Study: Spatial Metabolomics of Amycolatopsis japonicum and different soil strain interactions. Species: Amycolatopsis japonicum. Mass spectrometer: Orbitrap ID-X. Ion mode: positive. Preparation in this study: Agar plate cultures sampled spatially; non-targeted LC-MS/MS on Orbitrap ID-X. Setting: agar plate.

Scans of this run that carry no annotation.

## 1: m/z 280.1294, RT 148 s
{"mz": [262.120, 238.109, 218.130, 180.078, 151.087, 135.092, 133.077, 123.092, 122.097, 110.084, 108.081, 107.061, 85.029, 84.044, 81.045], "intensity": [11, 4, 4, 5, 7, 100, 6, 7, 3, 15, 4, 8, 4, 3, 4]}

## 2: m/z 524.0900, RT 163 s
{"mz": [524.094, 507.352, 506.154, 395.049, 349.104, 334.072, 332.074, 203.029, 155.171, 108.146, 100.868], "intensity": [23, 5, 6, 18, 5, 6, 100, 31, 6, 6, 5]}

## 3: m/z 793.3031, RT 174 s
{"mz": [645.182, 644.197, 627.171, 534.149, 516.139, 470.151, 452.141, 405.107, 387.097, 360.085, 359.107, 342.079, 341.108, 323.097, 296.087, 291.064, 273.054, 260.160, 244.092, 243.133, 242.149, 240.097, 226.081, 209.055, 197.128, 176.037, 148.042, 129.065], "intensity": [21, 15, 17, 100, 36, 32, 20, 31, 39, 23, 14, 13, 14, 18, 11, 25, 26, 26, 20, 33, 44, 16, 15, 12, 20, 44, 14, 16]}

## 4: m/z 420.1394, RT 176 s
{"mz": [287.103, 275.103, 269.093, 243.112, 241.097, 197.107, 195.093, 151.131, 151.050, 150.128, 136.061, 107.060, 86.096, 84.044, 70.065], "intensity": [84, 3, 15, 4, 6, 4, 4, 14, 100, 15, 3, 4, 4, 3, 3]}

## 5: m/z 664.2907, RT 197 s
{"mz": [653.549, 620.278, 537.237, 536.231, 365.150, 364.148, 324.136, 323.133, 307.109, 306.106, 293.167, 292.164, 279.114, 278.111, 252.142, 195.074, 169.059, 152.032, 151.048], "intensity": [4, 4, 21, 7, 33, 24, 89, 100, 12, 15, 10, 20, 7, 11, 4, 8, 12, 6, 8]}

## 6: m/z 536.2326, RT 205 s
{"mz": [536.234, 364.148, 293.075, 292.164, 267.132, 266.146, 221.126, 195.074, 110.071, 86.096], "intensity": [53, 97, 3, 100, 7, 6, 6, 25, 6, 4]}

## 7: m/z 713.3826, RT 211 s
{"mz": [582.298, 529.271, 454.236, 414.242, 398.174, 397.214, 396.231, 368.235, 317.187, 301.154, 300.161, 287.140, 284.129, 283.145, 270.114, 260.165, 255.149, 243.138, 242.154, 213.090, 186.090, 185.095, 172.111, 169.063, 155.083, 101.072, 86.097, 84.045], "intensity": [17, 18, 5, 100, 14, 13, 6, 5, 7, 4, 13, 8, 7, 49, 5, 9, 9, 17, 19, 9, 11, 6, 11, 4, 11, 11, 20, 11]}

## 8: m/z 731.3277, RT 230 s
{"mz": [695.323, 616.271, 598.262, 580.256, 497.212, 479.206, 469.223, 441.239, 350.159, 340.189, 322.162, 255.084, 237.073, 227.089, 217.121, 213.092, 209.078, 183.152, 175.886, 116.072, 112.023, 91.899, 86.097], "intensity": [4, 5, 8, 9, 5, 7, 4, 3, 10, 3, 3, 8, 100, 12, 4, 3, 5, 3, 3, 10, 4, 3, 10]}

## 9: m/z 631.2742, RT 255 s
{"mz": [561.966, 540.884, 327.132, 246.074, 227.080, 116.071, 86.096], "intensity": [7, 6, 100, 12, 11, 6, 10]}

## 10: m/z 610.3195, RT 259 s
{"mz": [610.320, 509.308, 479.224, 350.182, 328.244, 322.188, 243.133, 237.098, 209.103, 110.071, 86.096], "intensity": [7, 4, 9, 26, 4, 7, 4, 100, 16, 72, 4]}

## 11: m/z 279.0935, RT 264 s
{"mz": [279.096, 219.059, 211.072, 149.024], "intensity": [77, 100, 6, 18]}

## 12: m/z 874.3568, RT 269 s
{"mz": [709.284, 681.296, 610.216, 592.205, 477.234, 398.133, 384.153, 380.125, 370.138, 341.111, 327.133, 323.102, 313.114, 312.158, 295.106, 284.164, 270.111, 220.870, 213.089, 185.093, 170.974, 159.175, 140.108, 127.087], "intensity": [18, 20, 100, 23, 13, 88, 17, 17, 20, 41, 20, 16, 12, 22, 20, 28, 71, 9, 79, 19, 8, 10, 7, 8]}

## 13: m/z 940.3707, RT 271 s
{"mz": [775.292, 758.269, 662.209, 645.183, 644.199, 627.171, 609.160, 563.175, 551.178, 534.151, 516.139, 506.151, 499.117, 498.127, 470.154, 452.142, 405.109, 387.098, 377.113, 372.152, 360.086, 342.079, 341.109, 291.066, 273.054, 244.093, 214.155, 176.038], "intensity": [40, 9, 40, 36, 24, 22, 12, 9, 9, 100, 25, 8, 10, 9, 27, 14, 26, 25, 10, 9, 16, 9, 11, 13, 17, 10, 12, 22]}

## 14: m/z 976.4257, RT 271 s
{"mz": [799.365, 728.327, 687.129, 625.247, 581.258, 563.244, 553.261, 513.155, 512.164, 468.173, 450.162, 432.154, 415.126, 401.131, 384.102, 357.140, 340.114, 339.131, 322.103, 312.120, 295.093, 294.109, 116.070, 106.916], "intensity": [11, 36, 10, 9, 74, 23, 9, 11, 22, 100, 53, 16, 12, 9, 9, 53, 33, 20, 21, 64, 9, 23, 12, 5]}

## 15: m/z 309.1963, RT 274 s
{"mz": [298.200, 291.086, 263.091, 235.097, 207.102, 180.084, 179.106, 176.144, 127.075, 109.028], "intensity": [4, 9, 16, 22, 100, 6, 6, 5, 4, 6]}

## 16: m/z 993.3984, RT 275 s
{"mz": [922.365, 775.293, 757.278, 662.209, 645.183, 644.197, 627.172, 626.187, 609.170, 551.176, 534.151, 528.845, 516.140, 498.135, 470.150, 452.141, 405.108, 387.096, 372.153, 360.087, 355.128, 342.074, 291.066, 273.055, 244.092, 240.100, 230.077, 176.037], "intensity": [14, 67, 10, 32, 19, 31, 13, 6, 11, 13, 100, 7, 36, 14, 19, 10, 25, 21, 6, 15, 7, 8, 16, 9, 6, 6, 9, 19]}

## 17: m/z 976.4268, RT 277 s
{"mz": [839.891, 790.317, 728.325, 643.257, 625.243, 593.777, 581.258, 563.245, 535.852, 512.163, 511.711, 468.173, 450.162, 384.102, 357.141, 340.112, 339.131, 322.105, 312.118, 121.985, 120.080, 110.123, 101.071], "intensity": [10, 14, 23, 17, 22, 10, 66, 15, 12, 24, 10, 100, 35, 24, 37, 26, 17, 13, 39, 7, 6, 5, 6]}

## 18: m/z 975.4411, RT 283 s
{"mz": [789.347, 642.278, 625.253, 624.263, 529.194, 512.169, 511.184, 494.157, 476.144, 418.160, 401.133, 384.106, 383.123, 373.139, 372.154, 366.096, 338.102, 337.117, 272.090, 258.109, 254.079, 244.094, 240.100, 226.084, 216.099, 214.156, 158.046, 130.051], "intensity": [37, 100, 6, 12, 74, 10, 21, 12, 10, 14, 67, 10, 18, 8, 13, 6, 7, 10, 23, 7, 18, 36, 10, 18, 8, 6, 22, 11]}

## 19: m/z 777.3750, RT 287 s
{"mz": [665.298, 449.806, 437.220, 436.218, 365.154, 324.136, 323.133, 306.109, 251.139, 166.790, 139.967], "intensity": [10, 8, 100, 85, 9, 46, 74, 10, 8, 6, 7]}

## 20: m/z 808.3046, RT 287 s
{"mz": [721.267, 706.295, 678.213, 593.204, 567.186, 506.149, 396.085, 342.111, 267.077, 256.803, 155.096, 153.984, 88.863], "intensity": [16, 18, 19, 100, 17, 15, 21, 18, 10, 13, 10, 9, 6]}

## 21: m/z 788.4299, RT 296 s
{"mz": [788.431, 613.349, 484.398, 484.325, 478.187, 467.299, 427.128, 402.168, 369.851, 301.151, 257.160, 211.144, 185.093, 183.149, 182.023, 175.118, 160.996, 129.127, 115.086, 86.096], "intensity": [47, 5, 8, 100, 5, 10, 6, 6, 5, 5, 8, 4, 4, 17, 4, 24, 4, 3, 4, 5]}

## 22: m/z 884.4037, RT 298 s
{"mz": [884.405, 567.278, 468.210, 401.217, 384.188, 355.125, 244.130, 227.102, 199.106, 175.119, 159.092, 139.962, 127.998, 104.951], "intensity": [100, 10, 24, 7, 30, 38, 11, 15, 9, 21, 46, 5, 4, 4]}

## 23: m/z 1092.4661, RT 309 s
{"mz": [977.401, 906.365, 759.297, 742.272, 741.287, 646.214, 629.187, 628.203, 611.176, 593.166, 535.182, 518.155, 501.129, 500.144, 490.160, 470.151, 452.141, 389.112, 371.101, 359.118, 344.090, 275.069, 257.058, 244.092, 230.076, 226.081, 160.042, 104.052], "intensity": [7, 30, 100, 8, 10, 55, 26, 17, 16, 8, 10, 71, 10, 23, 6, 7, 10, 27, 18, 6, 15, 12, 9, 14, 11, 9, 8, 6]}

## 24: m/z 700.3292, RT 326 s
{"mz": [472.247, 374.687, 359.162, 342.185, 341.150, 284.129, 262.108, 256.132, 244.096, 229.102, 205.083, 201.105, 187.074, 159.078, 155.084, 127.088, 122.129, 86.097], "intensity": [7, 2, 100, 2, 5, 22, 5, 6, 3, 6, 3, 3, 18, 2, 22, 5, 2, 9]}

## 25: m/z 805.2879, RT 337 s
{"mz": [798.893, 508.222, 490.922, 478.478, 313.119, 285.123, 202.086, 184.076, 130.039], "intensity": [8, 7, 7, 8, 69, 14, 16, 100, 6]}

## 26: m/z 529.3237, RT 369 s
{"mz": [342.246, 285.145, 245.187, 199.181, 86.096], "intensity": [5, 18, 12, 8, 100]}

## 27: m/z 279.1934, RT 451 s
{"mz": [279.194, 229.736, 219.057, 149.023, 95.085], "intensity": [92, 6, 100, 15, 6]}

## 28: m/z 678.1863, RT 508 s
{"mz": [586.143, 563.507, 379.934, 361.925, 324.917, 323.909, 319.918, 306.907, 305.900, 299.259, 286.738, 268.889, 95.085], "intensity": [6, 10, 12, 41, 20, 43, 8, 49, 41, 100, 5, 10, 6]}

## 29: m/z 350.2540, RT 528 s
{"mz": [213.197, 171.120, 160.092, 156.119, 143.089, 135.083, 133.104, 115.094, 114.880, 109.031, 105.073, 91.021, 87.062, 85.876, 75.026], "intensity": [5, 99, 5, 7, 62, 20, 100, 81, 5, 17, 48, 17, 27, 6, 6]}

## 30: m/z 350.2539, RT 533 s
{"mz": [218.155, 215.149, 171.120, 143.089, 135.083, 133.104, 117.073, 115.094, 109.031, 107.052, 105.073, 91.021, 87.062, 81.950], "intensity": [6, 5, 100, 65, 20, 85, 6, 67, 15, 10, 41, 16, 21, 4]}
